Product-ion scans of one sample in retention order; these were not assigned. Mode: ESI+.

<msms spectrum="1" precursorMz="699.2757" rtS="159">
<mzs>240.134 151.087 474.209 169.098 456.196 152.071 125.072 690.275 241.137 197.092 199.062 258.145 288.102 457.198 270.099 438.188 110.059 475.200 170.096 222.126 691.266 260.120 153.070 297.075 259.153 156.078 242.102 327.139</mzs>
<intensities>100 74 50 49 49 28 22 22 21 21 18 16 14 14 12 12 11 9 8 7 7 7 7 6 6 6 5 5</intensities>
</msms>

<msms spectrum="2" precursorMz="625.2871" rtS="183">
<mzs>622.030 623.032 540.006 558.017 477.989 393.971 475.996 455.988</mzs>
<intensities>100 24 13 5 4 3 3 3</intensities>
</msms>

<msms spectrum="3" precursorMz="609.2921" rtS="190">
<mzs>287.139 182.081 148.076 140.071 142.087 164.073 288.142 323.159 329.150 122.061 124.075 183.086 325.122 154.082 271.104 136.078 267.124 315.141 468.214 456.219 229.120 283.117 311.146 265.113 341.102 141.079 413.086 312.143</mzs>
<intensities>100 65 57 50 46 30 22 13 11 11 10 10 8 6 6 6 6 6 6 5 5 5 5 5 5 5 5 4</intensities>
</msms>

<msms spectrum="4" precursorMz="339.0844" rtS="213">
<mzs>164.071 136.075 182.082 165.075 124.078 166.086 337.213 163.077 137.081 91.054 207.099 209.085 107.085 337.111 152.071 83.087 93.069 339.081 196.103 138.096 291.115 323.053 212.092</mzs>
<intensities>100 43 17 8 7 6 6 5 5 4 4 4 4 4 4 3 3 3 3 3 3 3 3</intensities>
</msms>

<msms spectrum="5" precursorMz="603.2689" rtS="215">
<mzs>415.164 263.081 245.071 227.060 416.168 264.085 433.174 417.169 246.074 281.093</mzs>
<intensities>100 65 43 20 20 8 5 4 4 4</intensities>
</msms>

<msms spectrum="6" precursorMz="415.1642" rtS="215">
<mzs>245.070 263.081 227.060 209.049 415.169 264.086 281.094 246.077 171.034 413.246 153.022 189.046 247.071</mzs>
<intensities>100 77 63 13 7 6 6 6 5 4 4 4 3</intensities>
</msms>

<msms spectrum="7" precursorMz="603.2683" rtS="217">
<mzs>415.164 263.081 245.071 227.058 416.168 124.076 419.171 246.073 264.085 281.087 120.083 259.092 228.070 414.105 86.099 373.099 291.125 323.149 417.165 339.086 247.083 263.130 161.097 389.120 186.091 329.162 353.098 277.146</mzs>
<intensities>100 65 37 19 17 11 10 8 8 6 6 6 5 5 5 5 5 5 5 5 5 4 4 4 4 4 4 4</intensities>
</msms>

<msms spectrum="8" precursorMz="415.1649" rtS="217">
<mzs>263.081 245.070 227.060 209.049 413.253 246.072 247.082 387.078 210.052 243.097 123.040 264.086 415.162 388.072 191.036 307.076 211.068 265.083 214.125</mzs>
<intensities>100 72 53 22 21 11 10 8 8 7 7 7 7 6 6 6 6 6 5</intensities>
</msms>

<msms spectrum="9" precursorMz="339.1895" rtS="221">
<mzs>164.071 136.076 182.083 165.075 124.077 137.080 163.033</mzs>
<intensities>100 35 17 14 6 3 3</intensities>
</msms>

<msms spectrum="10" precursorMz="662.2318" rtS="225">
<mzs>295.097 267.102 296.101 313.107 268.106 249.092</mzs>
<intensities>100 23 20 11 5 3</intensities>
</msms>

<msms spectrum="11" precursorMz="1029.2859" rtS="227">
<mzs>699.174 387.076 700.177 369.063 388.079 701.187 375.079 353.102 147.044 389.083 699.112 343.087 697.160 228.066 446.148 295.102 410.094</mzs>
<intensities>100 95 47 24 18 12 10 8 7 6 5 5 4 4 3 3 3</intensities>
</msms>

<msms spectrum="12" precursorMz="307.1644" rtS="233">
<mzs>156.077 108.045 156.012 92.050 173.060 154.061 245.104 218.023 155.069 230.079 141.055</mzs>
<intensities>100 48 32 19 12 11 10 10 6 5 5</intensities>
</msms>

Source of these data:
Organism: Ceratotherium simum simum
Instrument: maXis
Study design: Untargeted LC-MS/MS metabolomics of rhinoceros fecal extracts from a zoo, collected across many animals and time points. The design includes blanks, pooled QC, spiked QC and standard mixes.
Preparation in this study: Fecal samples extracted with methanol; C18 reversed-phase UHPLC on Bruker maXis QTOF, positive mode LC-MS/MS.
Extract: methanol
Method: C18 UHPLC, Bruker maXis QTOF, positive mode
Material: feces
Study: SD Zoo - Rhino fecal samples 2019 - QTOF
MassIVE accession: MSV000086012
